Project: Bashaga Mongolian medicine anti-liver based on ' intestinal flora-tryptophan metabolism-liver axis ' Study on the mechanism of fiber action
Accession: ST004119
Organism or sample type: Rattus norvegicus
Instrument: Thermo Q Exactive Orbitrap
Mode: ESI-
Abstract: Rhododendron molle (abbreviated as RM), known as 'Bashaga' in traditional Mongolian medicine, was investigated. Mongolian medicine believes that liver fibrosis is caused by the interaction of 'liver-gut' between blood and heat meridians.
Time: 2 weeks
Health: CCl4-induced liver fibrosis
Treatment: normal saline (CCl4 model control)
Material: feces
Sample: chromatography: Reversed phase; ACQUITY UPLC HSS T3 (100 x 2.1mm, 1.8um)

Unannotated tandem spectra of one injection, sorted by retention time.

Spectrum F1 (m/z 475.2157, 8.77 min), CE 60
399.076 [22%]
374.463 [20%]
370.828 [20%]
249.181 [18%]
116.938 [20%]
116.927 [88%]
99.924 [100%]

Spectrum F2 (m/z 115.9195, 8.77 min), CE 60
115.919 [12%]
100.924 [4%]
99.924 [100%]
97.930 [1%]

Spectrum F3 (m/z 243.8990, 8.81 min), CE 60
119.923 [1%]
89.924 [2%]
61.987 [100%]

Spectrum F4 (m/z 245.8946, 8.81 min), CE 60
222.243 [2%]
210.546 [2%]
92.343 [3%]
81.745 [2%]
79.476 [2%]
61.987 [100%]

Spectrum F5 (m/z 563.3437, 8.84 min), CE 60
511.358 [89%]
324.169 [88%]
212.038 [75%]
116.853 [85%]
61.987 [100%]
50.941 [56%]

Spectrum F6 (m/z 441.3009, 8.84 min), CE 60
227.747 [40%]
127.326 [41%]
92.345 [53%]
92.340 [66%]
87.452 [42%]
78.958 [100%]
53.223 [34%]

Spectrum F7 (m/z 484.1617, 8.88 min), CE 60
466.407 [2%]
381.786 [2%]
155.985 [2%]
117.927 [2%]
116.927 [100%]
115.919 [23%]
100.932 [4%]
100.925 [2%]
99.924 [89%]
61.987 [14%]

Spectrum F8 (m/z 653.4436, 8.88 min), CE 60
601.972 [99%]
504.848 [98%]
376.667 [100%]
120.991 [99%]

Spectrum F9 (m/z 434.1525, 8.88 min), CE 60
379.771 [10%]
306.065 [9%]
163.816 [9%]
134.893 [12%]
116.927 [57%]
99.924 [100%]
84.116 [8%]
81.035 [8%]
60.012 [9%]

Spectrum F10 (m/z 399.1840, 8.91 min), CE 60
117.927 [6%]
116.927 [100%]
115.919 [19%]
100.932 [10%]
100.924 [6%]
99.924 [91%]
84.937 [1%]

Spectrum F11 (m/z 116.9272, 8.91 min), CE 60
116.927 [13%]
100.924 [12%]
99.924 [100%]

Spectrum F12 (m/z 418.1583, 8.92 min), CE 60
381.225 [2%]
158.123 [2%]
135.901 [3%]
134.893 [2%]
118.898 [53%]
115.919 [4%]
100.925 [3%]
99.924 [100%]
97.930 [2%]
61.987 [13%]

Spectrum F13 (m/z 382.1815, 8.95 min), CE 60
150.882 [4%]
126.920 [3%]
103.041 [4%]
99.924 [100%]

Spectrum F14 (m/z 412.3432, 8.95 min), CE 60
377.422 [27%]
326.084 [23%]
305.038 [28%]
163.028 [23%]
130.086 [100%]
62.999 [21%]

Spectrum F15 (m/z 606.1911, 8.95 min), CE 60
419.182 [17%]
286.727 [17%]
159.859 [34%]
127.869 [100%]
126.073 [17%]
125.872 [90%]
64.017 [15%]
60.966 [13%]

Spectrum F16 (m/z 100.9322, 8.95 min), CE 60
100.959 [2%]
100.932 [7%]
100.925 [10%]
99.924 [100%]

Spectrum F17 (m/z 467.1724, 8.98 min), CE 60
126.199 [60%]
105.317 [54%]
99.925 [100%]
92.345 [92%]
92.340 [86%]
84.845 [45%]
83.318 [50%]
74.387 [41%]
62.415 [51%]
55.385 [50%]

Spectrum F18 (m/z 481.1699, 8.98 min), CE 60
445.182 [8%]
339.995 [7%]
84.979 [7%]
83.938 [8%]
69.018 [6%]
61.987 [100%]
60.943 [6%]

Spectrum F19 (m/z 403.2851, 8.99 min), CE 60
252.713 [16%]
182.093 [19%]
163.058 [17%]
138.278 [15%]
105.574 [17%]
92.341 [100%]
90.740 [16%]
76.146 [16%]
74.723 [17%]
66.852 [17%]

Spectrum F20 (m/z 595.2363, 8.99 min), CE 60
264.109 [94%]
155.198 [85%]
101.057 [97%]
70.947 [88%]
60.931 [100%]

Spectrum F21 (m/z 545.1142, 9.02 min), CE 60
451.346 [100%]
406.126 [90%]
315.097 [92%]
135.102 [69%]
102.040 [76%]

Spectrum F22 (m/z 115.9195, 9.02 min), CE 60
115.919 [12%]
100.925 [4%]
99.924 [100%]
97.930 [2%]

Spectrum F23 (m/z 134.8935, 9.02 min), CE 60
134.893 [40%]
100.925 [11%]
99.924 [100%]
97.930 [2%]

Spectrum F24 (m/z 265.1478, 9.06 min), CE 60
212.052 [8%]
210.029 [8%]
96.959 [100%]
79.956 [10%]
61.987 [11%]

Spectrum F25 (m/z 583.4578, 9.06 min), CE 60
521.100 [100%]
520.563 [77%]
419.731 [86%]
177.854 [66%]
65.098 [86%]
57.960 [59%]

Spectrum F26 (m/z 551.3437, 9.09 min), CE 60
524.608 [82%]
324.168 [100%]
294.939 [86%]
63.938 [75%]

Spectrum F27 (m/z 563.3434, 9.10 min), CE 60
508.503 [92%]
349.862 [91%]
220.077 [89%]
88.984 [100%]
61.987 [94%]

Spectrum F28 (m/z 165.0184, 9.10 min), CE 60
160.711 [62%]
92.342 [89%]
89.924 [90%]
69.463 [53%]
67.135 [57%]
64.814 [52%]
61.987 [100%]
56.959 [49%]

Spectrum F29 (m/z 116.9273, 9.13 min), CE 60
116.927 [12%]
101.923 [1%]
100.924 [12%]
99.924 [100%]

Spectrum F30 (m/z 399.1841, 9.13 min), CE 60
234.146 [24%]
191.932 [25%]
160.872 [24%]
116.927 [43%]
99.924 [100%]
52.047 [21%]
